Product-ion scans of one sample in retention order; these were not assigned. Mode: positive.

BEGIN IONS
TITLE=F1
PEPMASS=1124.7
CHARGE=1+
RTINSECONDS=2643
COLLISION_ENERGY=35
994.6 5
995.7 7
1038.6 4
1065.6 61
1066.6 100
1105.7 14
1106.7 27
END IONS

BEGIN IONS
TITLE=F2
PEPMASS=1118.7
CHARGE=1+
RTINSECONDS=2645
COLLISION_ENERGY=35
536.2 17
588.8 23
654.5 7
895.4 25
896.3 10
962.5 13
1008.7 29
1075.7 13
1089.7 13
1091.5 100
END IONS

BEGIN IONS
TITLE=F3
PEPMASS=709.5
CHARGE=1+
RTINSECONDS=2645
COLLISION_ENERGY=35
473.5 5
579.7 6
597.4 100
611.2 5
END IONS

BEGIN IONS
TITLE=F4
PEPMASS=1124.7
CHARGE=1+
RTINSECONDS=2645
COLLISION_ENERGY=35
994.6 7
995.6 7
1038.8 4
1065.6 93
1066.6 100
1105.7 20
1106.6 23
END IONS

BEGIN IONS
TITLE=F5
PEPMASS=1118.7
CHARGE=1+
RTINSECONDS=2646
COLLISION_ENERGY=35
668.3 28
738.3 33
879.4 22
894.5 25
916.9 41
1006.6 29
1012.3 27
1050.8 20
1090.9 59
1091.8 100
END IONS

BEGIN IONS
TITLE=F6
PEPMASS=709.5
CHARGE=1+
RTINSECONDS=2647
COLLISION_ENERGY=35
597.3 100
611.4 5
691.6 9
END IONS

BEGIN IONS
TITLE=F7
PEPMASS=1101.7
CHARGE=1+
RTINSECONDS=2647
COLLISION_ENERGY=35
485.3 18
607.3 11
632.3 5
647.4 32
665.3 100
891.5 9
892.4 6
970.4 6
1043.5 14
1083.6 25
END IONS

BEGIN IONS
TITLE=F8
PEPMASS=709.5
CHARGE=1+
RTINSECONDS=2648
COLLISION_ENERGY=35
221.2 7
351.8 7
499.6 7
523.3 7
593.7 12
597.4 100
611.4 32
618.3 10
665.3 14
691.2 23
END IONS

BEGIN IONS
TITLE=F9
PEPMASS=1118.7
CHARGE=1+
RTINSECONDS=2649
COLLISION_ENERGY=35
445.4 25
739.4 22
772.6 26
910.7 23
920.8 44
948.7 19
962.2 35
1007.6 18
1091.2 100
1091.9 54
END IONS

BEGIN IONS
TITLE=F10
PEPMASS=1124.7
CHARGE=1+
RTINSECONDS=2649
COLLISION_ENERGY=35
994.5 7
995.6 7
1065.7 79
1066.6 100
1105.6 18
1106.7 26
END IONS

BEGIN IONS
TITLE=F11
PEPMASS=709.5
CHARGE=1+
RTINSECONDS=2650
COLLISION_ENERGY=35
579.3 5
597.5 100
691.6 5
END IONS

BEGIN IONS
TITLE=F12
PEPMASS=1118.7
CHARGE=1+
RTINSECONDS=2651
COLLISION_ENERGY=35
485.5 19
607.6 24
654.6 23
661.3 17
875.7 42
954.4 28
993.3 19
1008.4 33
1075.5 100
1091.7 48
END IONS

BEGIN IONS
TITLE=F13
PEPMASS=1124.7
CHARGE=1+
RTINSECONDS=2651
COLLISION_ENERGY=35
995.7 7
1038.6 4
1065.8 56
1066.7 100
1105.7 13
1106.7 27
END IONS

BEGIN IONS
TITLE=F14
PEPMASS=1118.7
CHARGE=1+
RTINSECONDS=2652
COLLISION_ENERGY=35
736.5 51
770.3 32
886.4 50
962.6 50
1005.7 53
1008.8 27
1013.7 26
1089.6 48
1091.6 100
1101.4 25
END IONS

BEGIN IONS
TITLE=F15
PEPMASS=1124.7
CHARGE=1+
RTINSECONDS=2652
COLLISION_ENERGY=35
994.6 8
995.7 7
1038.6 5
1065.7 99
1066.7 100
1095.6 4
1105.6 22
1106.6 24
END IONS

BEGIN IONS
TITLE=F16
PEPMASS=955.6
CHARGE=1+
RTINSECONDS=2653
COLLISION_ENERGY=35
333.4 58
459.9 46
551.5 32
613.8 100
614.6 87
712.3 33
748.4 53
826.5 38
827.3 41
874.3 40
END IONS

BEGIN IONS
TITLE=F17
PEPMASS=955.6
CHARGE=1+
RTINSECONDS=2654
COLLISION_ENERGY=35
308.2 18
424.2 38
504.1 20
529.7 19
614.6 23
652.4 26
825.1 100
840.7 17
873.6 58
937.3 66
END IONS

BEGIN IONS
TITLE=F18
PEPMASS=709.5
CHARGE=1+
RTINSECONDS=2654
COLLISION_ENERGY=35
597.4 100
611.5 6
691.5 6
END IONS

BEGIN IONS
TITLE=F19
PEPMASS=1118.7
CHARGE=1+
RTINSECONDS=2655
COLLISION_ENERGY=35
463.6 18
720.5 18
763.6 35
833.7 17
873.1 22
876.3 18
930.5 16
1008.5 100
1061.8 60
1075.7 96
END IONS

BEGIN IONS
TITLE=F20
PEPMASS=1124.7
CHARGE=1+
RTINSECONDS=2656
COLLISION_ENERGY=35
994.6 6
995.6 7
1065.7 79
1066.6 100
1105.7 18
1106.6 24
END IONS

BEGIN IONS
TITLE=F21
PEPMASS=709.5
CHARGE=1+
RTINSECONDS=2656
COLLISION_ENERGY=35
237.3 7
315.4 7
345.4 8
596.6 10
597.5 100
611.2 11
638.5 7
667.7 6
677.5 7
691.3 13
END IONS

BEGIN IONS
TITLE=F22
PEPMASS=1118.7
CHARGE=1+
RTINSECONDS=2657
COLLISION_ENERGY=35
429.7 46
491.3 37
609.6 66
669.7 38
722.7 35
781.2 39
828.7 31
876.9 100
1081.7 54
1091.7 74
END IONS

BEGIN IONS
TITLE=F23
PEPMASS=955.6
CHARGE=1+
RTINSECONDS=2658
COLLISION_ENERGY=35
358.3 75
387.4 26
437.3 26
531.4 28
614.5 25
685.0 42
729.5 26
799.5 32
873.8 34
937.2 100
END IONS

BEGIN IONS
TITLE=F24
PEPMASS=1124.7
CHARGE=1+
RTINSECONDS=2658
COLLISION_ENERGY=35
994.6 8
995.7 7
1065.7 100
1066.7 99
1096.7 5
1105.7 24
1106.6 24
END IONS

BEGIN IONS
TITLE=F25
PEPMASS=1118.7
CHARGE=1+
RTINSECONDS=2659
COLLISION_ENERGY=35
506.2 100
722.2 59
784.6 57
796.5 74
806.4 46
846.7 76
914.5 64
987.4 95
1008.8 81
1091.7 89
END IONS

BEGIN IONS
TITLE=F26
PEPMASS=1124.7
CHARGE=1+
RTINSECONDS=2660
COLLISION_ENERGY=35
995.6 6
1065.7 28
1066.7 100
1105.8 7
1106.7 24
END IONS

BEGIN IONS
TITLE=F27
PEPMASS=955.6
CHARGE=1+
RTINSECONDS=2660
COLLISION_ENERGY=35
467.5 50
497.2 27
596.5 39
604.3 22
614.7 32
808.9 23
826.3 100
873.9 38
922.6 37
937.4 29
END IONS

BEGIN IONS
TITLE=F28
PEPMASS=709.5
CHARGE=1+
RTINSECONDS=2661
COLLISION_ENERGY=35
597.4 100
611.5 6
691.5 6
END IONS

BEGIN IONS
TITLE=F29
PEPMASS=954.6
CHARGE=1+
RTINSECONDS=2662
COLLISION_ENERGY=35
405.4 8
444.6 6
497.3 8
567.3 8
595.4 13
613.5 100
757.3 9
850.2 6
879.8 12
935.8 11
END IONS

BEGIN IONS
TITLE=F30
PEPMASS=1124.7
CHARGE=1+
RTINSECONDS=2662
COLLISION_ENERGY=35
994.7 5
995.6 8
1065.6 67
1066.6 100
1096.6 5
1105.8 17
1106.7 23
END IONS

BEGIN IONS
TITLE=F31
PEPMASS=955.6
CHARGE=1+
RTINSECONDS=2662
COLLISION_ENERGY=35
308.3 20
567.2 25
596.3 19
614.7 100
713.3 35
810.8 19
825.9 30
832.1 19
901.5 32
937.1 60
END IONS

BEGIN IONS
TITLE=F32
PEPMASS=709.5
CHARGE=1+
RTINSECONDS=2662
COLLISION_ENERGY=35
236.3 5
498.4 5
500.4 8
578.6 4
592.4 12
596.4 22
597.4 100
611.5 16
639.4 5
691.2 19
END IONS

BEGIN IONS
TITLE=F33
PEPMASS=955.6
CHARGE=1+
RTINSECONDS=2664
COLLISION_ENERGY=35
408.4 73
614.4 78
659.2 66
677.6 97
757.3 98
758.1 100
790.5 93
807.3 64
825.8 64
873.6 84
END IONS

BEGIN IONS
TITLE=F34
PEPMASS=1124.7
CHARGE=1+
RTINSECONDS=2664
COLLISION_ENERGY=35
994.6 6
995.7 7
1038.6 4
1065.6 88
1066.6 100
1105.6 19
1106.7 25
END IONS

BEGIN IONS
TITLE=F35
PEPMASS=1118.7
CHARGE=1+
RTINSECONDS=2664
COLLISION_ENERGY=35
391.3 30
499.3 11
529.5 10
593.9 34
763.3 38
877.4 44
962.7 20
1060.1 25
1091.2 100
1091.9 76
END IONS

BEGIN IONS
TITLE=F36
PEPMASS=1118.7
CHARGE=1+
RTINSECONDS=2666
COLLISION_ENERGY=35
668.4 41
722.6 52
814.4 46
972.5 49
980.6 59
1000.6 79
1005.3 65
1008.4 60
1075.8 100
1090.4 78
END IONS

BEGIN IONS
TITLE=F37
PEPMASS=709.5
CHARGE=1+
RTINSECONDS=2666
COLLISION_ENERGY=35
299.5 5
429.0 6
449.2 5
483.5 5
596.9 44
597.6 100
611.6 10
613.3 9
663.3 4
691.5 17
END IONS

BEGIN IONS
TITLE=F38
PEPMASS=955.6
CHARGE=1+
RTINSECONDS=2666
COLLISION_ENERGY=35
335.5 15
486.9 50
625.3 17
637.4 16
700.4 12
792.7 12
865.5 16
866.8 26
937.2 100
937.8 15
END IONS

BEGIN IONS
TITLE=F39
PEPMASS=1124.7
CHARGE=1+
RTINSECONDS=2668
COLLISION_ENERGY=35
994.5 6
995.6 7
1038.6 4
1065.7 77
1066.6 100
1096.7 4
1105.6 20
1106.6 25
END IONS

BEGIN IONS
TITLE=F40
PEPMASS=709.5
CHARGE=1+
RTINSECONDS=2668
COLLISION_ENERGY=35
579.7 4
581.1 4
597.5 100
611.5 5
629.7 5
691.7 5
END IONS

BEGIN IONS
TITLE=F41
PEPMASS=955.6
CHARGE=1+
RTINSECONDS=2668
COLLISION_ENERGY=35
449.3 29
499.7 21
532.5 49
541.2 20
614.5 100
799.5 59
825.3 20
836.7 29
874.0 43
880.6 17
END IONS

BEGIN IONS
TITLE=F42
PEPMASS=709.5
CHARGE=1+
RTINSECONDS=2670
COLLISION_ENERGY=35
597.4 100
END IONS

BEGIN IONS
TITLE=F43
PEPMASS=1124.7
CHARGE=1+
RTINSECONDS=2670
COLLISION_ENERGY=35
994.6 7
995.6 7
1065.7 97
1066.6 100
1105.7 23
1106.6 24
END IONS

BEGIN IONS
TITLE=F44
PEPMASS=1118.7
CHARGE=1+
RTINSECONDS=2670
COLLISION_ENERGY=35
524.7 49
588.9 28
672.1 61
850.9 44
910.8 28
916.8 38
930.5 35
1007.6 36
1008.9 100
1022.9 32
END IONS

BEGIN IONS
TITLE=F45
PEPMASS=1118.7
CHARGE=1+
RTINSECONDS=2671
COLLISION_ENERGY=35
584.4 57
877.4 95
925.3 60
985.5 59
1005.1 90
1008.7 64
1046.4 100
1074.9 41
1089.6 47
1091.6 82
END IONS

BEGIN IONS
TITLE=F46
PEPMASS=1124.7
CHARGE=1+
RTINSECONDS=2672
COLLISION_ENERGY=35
994.6 8
995.6 6
1038.6 4
1065.6 100
1066.6 89
1105.7 24
1106.6 22
END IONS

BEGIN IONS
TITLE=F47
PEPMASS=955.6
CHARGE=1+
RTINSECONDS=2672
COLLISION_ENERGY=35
498.3 38
599.5 25
613.5 34
614.5 42
659.4 62
775.3 60
825.2 50
826.4 100
920.0 28
937.4 54
END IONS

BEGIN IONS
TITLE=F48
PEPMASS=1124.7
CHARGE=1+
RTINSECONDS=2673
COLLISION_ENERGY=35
994.6 8
995.7 7
1038.7 4
1065.7 100
1066.6 93
1105.7 24
1106.6 21
END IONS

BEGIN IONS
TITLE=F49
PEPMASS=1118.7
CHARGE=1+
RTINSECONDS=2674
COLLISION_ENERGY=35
723.4 47
730.7 33
782.7 32
809.6 65
877.3 45
950.5 33
1047.5 33
1074.5 99
1091.2 100
1100.5 38
END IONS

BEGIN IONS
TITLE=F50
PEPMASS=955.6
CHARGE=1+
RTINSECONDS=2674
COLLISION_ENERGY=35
410.7 59
575.3 41
592.2 47
600.6 45
607.2 52
614.6 100
808.6 40
831.6 75
914.7 64
936.9 100
END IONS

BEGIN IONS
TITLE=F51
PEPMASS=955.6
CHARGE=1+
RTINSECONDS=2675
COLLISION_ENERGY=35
486.4 41
504.6 23
567.7 31
614.6 48
832.5 20
843.4 100
880.6 25
901.6 30
926.5 25
937.3 33
END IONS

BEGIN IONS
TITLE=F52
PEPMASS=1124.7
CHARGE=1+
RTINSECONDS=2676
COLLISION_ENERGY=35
994.5 7
995.6 6
1065.6 90
1066.6 100
1096.7 4
1105.6 20
1106.6 25
END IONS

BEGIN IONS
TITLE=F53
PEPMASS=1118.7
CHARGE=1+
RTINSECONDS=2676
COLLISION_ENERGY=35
514.7 20
667.1 30
669.5 39
825.5 37
833.6 30
877.6 41
928.5 38
1007.9 21
1008.8 100
1091.0 43
END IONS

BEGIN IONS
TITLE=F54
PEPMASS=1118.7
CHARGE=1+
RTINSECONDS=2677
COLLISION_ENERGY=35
431.6 37
588.3 29
649.4 27
877.9 86
932.3 31
1005.7 55
1008.4 100
1074.7 49
1075.9 46
1091.7 97
END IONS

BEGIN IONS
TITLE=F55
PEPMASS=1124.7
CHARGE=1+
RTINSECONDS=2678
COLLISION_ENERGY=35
994.6 6
995.6 7
1065.7 77
1066.6 100
1105.6 18
1106.6 27
END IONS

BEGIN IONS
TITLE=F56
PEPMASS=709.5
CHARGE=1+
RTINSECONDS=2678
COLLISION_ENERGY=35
315.2 13
347.4 5
353.4 6
453.0 7
481.8 7
536.8 6
597.4 100
611.6 12
618.1 6
691.4 12
END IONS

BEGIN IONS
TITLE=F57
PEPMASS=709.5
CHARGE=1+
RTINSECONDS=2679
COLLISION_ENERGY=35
395.5 9
429.3 8
459.7 7
470.4 7
471.3 19
541.6 9
597.0 45
597.6 100
665.4 8
690.8 8
END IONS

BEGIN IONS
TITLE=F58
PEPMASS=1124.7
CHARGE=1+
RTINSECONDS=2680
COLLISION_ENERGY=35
994.6 5
995.6 9
1065.6 75
1066.6 100
1105.7 14
1106.6 27
END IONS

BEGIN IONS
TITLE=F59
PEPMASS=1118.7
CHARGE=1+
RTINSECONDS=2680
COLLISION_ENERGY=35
715.3 50
719.4 38
859.4 41
892.7 36
948.3 49
962.3 40
1021.8 39
1074.5 71
1090.3 47
1091.6 100
END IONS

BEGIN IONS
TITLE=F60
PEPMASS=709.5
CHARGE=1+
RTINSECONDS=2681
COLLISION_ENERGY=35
367.5 4
453.3 5
510.3 4
597.5 100
611.4 9
629.3 5
690.7 4
691.4 11
END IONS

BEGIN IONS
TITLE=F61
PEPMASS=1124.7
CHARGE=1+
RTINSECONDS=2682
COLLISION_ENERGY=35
994.6 5
995.5 7
1065.6 72
1066.6 100
1105.6 16
1106.7 25
END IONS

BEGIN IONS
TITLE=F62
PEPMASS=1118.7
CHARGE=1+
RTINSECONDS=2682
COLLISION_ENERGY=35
409.9 78
755.8 49
798.6 89
877.5 98
894.8 60
902.6 57
909.7 81
1008.6 69
1047.6 55
1091.8 100
END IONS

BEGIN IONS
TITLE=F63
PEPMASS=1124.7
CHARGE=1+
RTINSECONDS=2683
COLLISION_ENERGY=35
994.5 6
995.5 7
1038.6 4
1065.8 74
1066.7 100
1105.7 14
1106.6 30
END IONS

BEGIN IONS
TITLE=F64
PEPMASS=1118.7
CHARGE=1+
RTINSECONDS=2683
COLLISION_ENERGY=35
345.4 18
525.6 20
653.6 25
863.6 29
962.5 22
1007.4 19
1061.4 27
1075.0 55
1090.5 22
1091.7 100
END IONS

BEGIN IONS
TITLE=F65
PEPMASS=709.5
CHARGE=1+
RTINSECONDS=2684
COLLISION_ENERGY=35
596.4 5
597.5 100
611.6 4
691.4 6
END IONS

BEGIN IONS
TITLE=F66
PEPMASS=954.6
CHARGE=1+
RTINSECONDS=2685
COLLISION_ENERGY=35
517.6 5
595.3 8
613.5 100
774.4 5
842.6 5
872.5 8
925.5 6
936.2 19
938.1 8
954.9 6
END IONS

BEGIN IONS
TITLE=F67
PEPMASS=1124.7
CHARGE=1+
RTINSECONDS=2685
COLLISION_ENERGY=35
994.6 9
995.6 8
1065.6 97
1066.6 100
1105.7 21
1106.7 27
END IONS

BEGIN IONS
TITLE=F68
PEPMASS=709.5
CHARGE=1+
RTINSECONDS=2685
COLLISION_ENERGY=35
469.9 12
471.1 28
579.6 11
596.3 12
597.4 100
611.5 20
638.3 14
690.7 12
691.6 22
692.3 10
END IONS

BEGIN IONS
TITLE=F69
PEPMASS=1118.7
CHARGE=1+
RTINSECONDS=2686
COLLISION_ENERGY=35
760.6 18
795.7 25
910.7 18
931.2 24
962.6 24
1008.8 33
1020.5 100
1023.6 27
1061.1 16
1091.4 65
END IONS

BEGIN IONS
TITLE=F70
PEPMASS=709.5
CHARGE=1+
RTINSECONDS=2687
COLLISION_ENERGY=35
597.5 100
END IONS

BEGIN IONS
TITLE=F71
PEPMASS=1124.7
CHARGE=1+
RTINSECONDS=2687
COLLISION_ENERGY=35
994.6 6
995.6 8
1065.6 89
1066.6 100
1105.7 21
1106.6 23
END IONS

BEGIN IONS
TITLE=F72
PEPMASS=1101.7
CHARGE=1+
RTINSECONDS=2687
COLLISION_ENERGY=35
485.3 16
486.4 9
607.2 11
647.4 22
665.3 100
891.5 8
892.5 6
970.6 7
1043.4 20
1083.6 32
END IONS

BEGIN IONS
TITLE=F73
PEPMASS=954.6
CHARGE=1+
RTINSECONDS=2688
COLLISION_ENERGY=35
457.3 8
595.3 33
613.5 100
774.0 13
807.4 14
824.6 14
825.5 9
872.7 8
935.6 19
936.4 43
END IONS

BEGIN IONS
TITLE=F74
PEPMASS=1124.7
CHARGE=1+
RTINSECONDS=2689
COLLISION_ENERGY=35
994.6 5
995.6 8
1065.6 65
1066.6 100
1105.8 16
1106.7 22
END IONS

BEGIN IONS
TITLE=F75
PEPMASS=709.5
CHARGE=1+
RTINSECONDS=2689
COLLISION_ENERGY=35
261.7 5
373.5 7
429.1 5
449.4 5
555.7 4
579.5 11
596.6 6
597.6 100
611.7 24
690.9 7
END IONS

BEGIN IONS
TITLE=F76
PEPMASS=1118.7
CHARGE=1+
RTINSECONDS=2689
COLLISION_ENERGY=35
515.3 100
588.3 100
589.2 64
643.4 42
731.7 65
737.6 60
781.3 37
877.6 47
888.7 98
1091.8 73
END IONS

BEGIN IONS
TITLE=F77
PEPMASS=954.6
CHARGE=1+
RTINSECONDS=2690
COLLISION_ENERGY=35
595.5 24
613.5 100
732.1 10
774.8 10
806.7 21
807.6 11
824.8 36
825.5 11
879.7 11
936.3 29
END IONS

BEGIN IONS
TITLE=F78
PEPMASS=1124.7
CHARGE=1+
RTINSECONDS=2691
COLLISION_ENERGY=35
994.6 5
995.6 7
1038.7 4
1065.6 73
1066.6 100
1096.6 4
1105.7 16
1106.7 24
END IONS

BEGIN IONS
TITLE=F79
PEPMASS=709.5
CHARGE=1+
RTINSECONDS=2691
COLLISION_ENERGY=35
287.3 5
299.1 6
355.3 5
499.3 6
523.3 9
596.5 17
597.5 100
611.8 7
648.6 4
692.4 5
END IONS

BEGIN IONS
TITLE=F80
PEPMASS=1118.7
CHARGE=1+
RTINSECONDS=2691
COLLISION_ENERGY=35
512.6 29
736.8 49
877.4 32
880.2 51
955.6 31
962.5 100
1061.1 72
1075.9 28
1091.7 57
1102.2 25
END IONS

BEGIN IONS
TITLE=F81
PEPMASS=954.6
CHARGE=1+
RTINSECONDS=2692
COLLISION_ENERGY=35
595.7 14
613.0 39
613.6 100
677.7 15
695.6 13
757.1 11
792.2 11
824.2 30
857.7 10
936.2 64
END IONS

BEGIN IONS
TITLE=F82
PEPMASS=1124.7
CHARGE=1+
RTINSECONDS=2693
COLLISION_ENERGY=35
994.5 6
995.6 7
1065.7 74
1066.6 100
1105.6 16
1106.6 26
END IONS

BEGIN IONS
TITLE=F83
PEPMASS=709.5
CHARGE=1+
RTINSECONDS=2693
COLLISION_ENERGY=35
429.0 4
503.3 5
597.5 100
605.0 4
611.4 11
615.9 6
691.2 9
END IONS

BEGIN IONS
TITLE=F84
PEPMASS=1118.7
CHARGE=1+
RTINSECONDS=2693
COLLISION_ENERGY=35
582.2 47
736.3 41
747.6 45
764.0 47
768.4 72
910.5 81
916.6 59
961.8 46
1061.7 44
1075.7 100
END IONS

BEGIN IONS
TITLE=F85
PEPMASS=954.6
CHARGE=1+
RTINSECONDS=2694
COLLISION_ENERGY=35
335.6 8
461.4 10
517.5 10
595.5 27
613.5 100
792.1 18
824.3 11
825.3 9
885.8 8
936.4 50
END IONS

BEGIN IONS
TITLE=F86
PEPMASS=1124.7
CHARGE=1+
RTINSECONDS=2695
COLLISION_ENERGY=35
994.6 6
995.6 7
1065.7 80
1066.6 100
1105.7 19
1106.7 26
END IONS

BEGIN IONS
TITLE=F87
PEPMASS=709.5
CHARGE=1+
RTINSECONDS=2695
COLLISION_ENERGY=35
597.5 100
END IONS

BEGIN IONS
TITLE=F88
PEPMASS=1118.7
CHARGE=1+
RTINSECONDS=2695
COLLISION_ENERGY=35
370.1 45
542.4 40
655.0 54
781.3 63
876.0 34
948.6 71
962.8 35
1061.8 78
1075.7 79
1091.6 100
END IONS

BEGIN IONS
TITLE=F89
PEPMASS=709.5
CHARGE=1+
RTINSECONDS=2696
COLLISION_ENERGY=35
429.3 5
451.4 7
453.3 5
515.4 5
523.6 4
597.3 100
598.2 6
611.5 13
690.9 10
END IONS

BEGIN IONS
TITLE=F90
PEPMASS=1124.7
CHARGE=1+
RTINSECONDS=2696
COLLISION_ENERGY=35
994.5 7
995.6 7
1065.6 82
1066.6 100
1105.6 20
1106.6 23
END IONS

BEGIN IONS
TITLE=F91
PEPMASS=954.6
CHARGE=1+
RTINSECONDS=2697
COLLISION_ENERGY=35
333.4 7
503.4 5
595.5 18
605.4 6
613.5 100
757.4 9
787.6 9
842.6 9
873.4 6
936.3 48
END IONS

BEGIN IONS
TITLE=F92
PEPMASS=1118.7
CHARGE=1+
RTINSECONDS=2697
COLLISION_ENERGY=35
473.5 30
654.2 28
722.5 27
779.4 15
916.1 22
930.6 14
961.8 36
1008.7 31
1087.1 100
1091.7 69
END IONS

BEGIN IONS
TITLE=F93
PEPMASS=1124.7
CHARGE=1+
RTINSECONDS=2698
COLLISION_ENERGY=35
994.6 8
995.6 6
1038.7 4
1065.7 99
1066.6 100
1105.7 22
1106.7 24
END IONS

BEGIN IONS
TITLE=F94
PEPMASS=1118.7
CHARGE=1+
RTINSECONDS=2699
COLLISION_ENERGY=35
619.2 9
765.5 15
795.6 9
836.4 19
910.5 8
948.7 13
1002.8 13
1009.0 17
1073.8 20
1091.6 100
END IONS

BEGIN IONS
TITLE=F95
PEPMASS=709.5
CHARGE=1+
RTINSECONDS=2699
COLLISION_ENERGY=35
597.5 100
691.2 4
END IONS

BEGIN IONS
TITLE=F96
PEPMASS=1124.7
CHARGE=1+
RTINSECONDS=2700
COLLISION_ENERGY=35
994.6 5
995.6 6
1065.7 77
1066.6 100
1105.7 19
1106.6 22
END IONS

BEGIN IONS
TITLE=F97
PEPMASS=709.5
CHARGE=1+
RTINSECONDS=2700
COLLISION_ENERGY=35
299.2 4
352.5 6
366.3 6
397.1 5
449.4 7
575.5 7
597.4 100
611.4 5
615.4 4
690.9 10
END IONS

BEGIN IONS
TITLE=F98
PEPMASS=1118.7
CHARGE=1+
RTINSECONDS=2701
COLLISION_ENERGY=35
488.0 32
558.5 33
916.5 39
932.2 41
1008.5 93
1035.1 30
1046.5 39
1091.3 100
1091.9 58
1101.2 50
END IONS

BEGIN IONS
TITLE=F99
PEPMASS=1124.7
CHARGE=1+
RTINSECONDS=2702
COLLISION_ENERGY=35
994.5 7
995.6 7
1038.6 4
1065.7 100
1066.6 100
1105.6 23
1106.6 27
END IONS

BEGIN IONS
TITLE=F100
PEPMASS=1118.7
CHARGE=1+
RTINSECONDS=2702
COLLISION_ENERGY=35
546.2 48
607.7 52
634.7 39
679.2 22
736.2 19
749.8 38
1016.3 23
1062.4 33
1075.9 29
1091.6 100
END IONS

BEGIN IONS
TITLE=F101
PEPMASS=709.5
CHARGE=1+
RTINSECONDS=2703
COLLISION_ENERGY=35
597.6 100
END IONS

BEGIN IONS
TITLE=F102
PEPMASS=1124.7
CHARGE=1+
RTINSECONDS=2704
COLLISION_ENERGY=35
994.6 8
995.7 6
1065.6 100
1066.6 94
1095.7 4
1105.7 22
1106.7 22
END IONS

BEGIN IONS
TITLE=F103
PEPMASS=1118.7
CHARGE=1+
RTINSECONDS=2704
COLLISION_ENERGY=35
668.3 74
781.4 73
828.1 38
876.6 41
877.8 44
914.4 43
962.4 60
980.7 45
1007.8 61
1091.5 100
END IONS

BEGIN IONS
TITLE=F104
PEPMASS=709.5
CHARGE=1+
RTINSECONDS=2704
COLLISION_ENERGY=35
499.8 6
597.5 100
611.6 6
629.5 6
691.5 7
END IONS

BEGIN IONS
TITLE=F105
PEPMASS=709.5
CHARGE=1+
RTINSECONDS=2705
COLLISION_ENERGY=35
597.5 100
END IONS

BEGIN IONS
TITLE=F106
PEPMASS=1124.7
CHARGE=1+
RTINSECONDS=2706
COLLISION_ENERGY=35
994.6 7
995.7 6
1065.7 100
1066.6 96
1105.6 23
1106.6 24
END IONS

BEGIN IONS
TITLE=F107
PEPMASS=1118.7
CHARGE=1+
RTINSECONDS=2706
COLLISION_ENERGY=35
788.3 31
799.4 42
809.3 34
896.9 44
962.6 48
1005.7 61
1074.6 36
1075.6 38
1089.6 37
1091.7 100
END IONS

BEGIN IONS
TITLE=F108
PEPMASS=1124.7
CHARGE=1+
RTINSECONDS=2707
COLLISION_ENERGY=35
994.6 7
995.6 7
1065.6 85
1066.6 100
1105.7 20
1106.6 23
END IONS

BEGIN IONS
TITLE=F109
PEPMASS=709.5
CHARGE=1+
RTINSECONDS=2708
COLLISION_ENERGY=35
597.5 100
END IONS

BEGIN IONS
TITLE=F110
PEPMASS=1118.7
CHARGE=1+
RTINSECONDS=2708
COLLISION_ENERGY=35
543.5 92
560.2 76
745.3 61
785.8 67
876.0 61
890.6 100
962.7 84
1008.6 81
1075.8 78
1091.8 99
END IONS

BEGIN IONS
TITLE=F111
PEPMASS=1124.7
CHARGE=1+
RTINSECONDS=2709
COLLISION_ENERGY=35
994.6 8
995.7 7
1065.6 90
1066.6 100
1105.6 20
1106.6 22
END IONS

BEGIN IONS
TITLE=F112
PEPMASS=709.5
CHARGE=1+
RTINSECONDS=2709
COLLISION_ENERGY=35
597.5 100
END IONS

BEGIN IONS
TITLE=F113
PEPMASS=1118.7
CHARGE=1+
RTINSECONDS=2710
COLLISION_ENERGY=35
676.3 100
736.6 51
781.7 29
963.2 44
1013.7 37
1089.4 39
1090.7 38
1091.8 65
1100.0 86
1101.1 93
END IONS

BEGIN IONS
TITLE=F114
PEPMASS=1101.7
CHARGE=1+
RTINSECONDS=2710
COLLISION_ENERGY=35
485.3 24
486.2 11
607.3 10
647.3 35
665.3 100
891.5 14
970.4 7
988.5 7
1043.4 15
1083.6 36
END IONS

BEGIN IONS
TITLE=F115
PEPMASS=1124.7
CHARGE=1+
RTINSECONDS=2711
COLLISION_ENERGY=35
994.6 7
995.7 6
1038.6 4
1065.7 89
1066.6 100
1105.7 22
1106.7 25
END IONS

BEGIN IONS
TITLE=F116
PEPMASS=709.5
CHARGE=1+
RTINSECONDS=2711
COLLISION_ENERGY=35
596.8 11
597.6 100
611.5 4
691.5 5
END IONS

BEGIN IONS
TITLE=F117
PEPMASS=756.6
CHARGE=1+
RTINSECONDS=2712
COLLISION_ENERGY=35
312.7 51
313.3 43
478.4 55
496.3 82
500.5 100
513.0 32
599.2 56
603.5 68
644.4 51
699.8 60
END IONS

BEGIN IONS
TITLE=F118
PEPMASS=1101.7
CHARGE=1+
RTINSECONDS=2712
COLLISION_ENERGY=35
485.3 16
486.2 10
607.2 7
647.4 33
664.7 7
665.4 100
892.4 6
970.4 11
1043.5 21
1083.5 31
END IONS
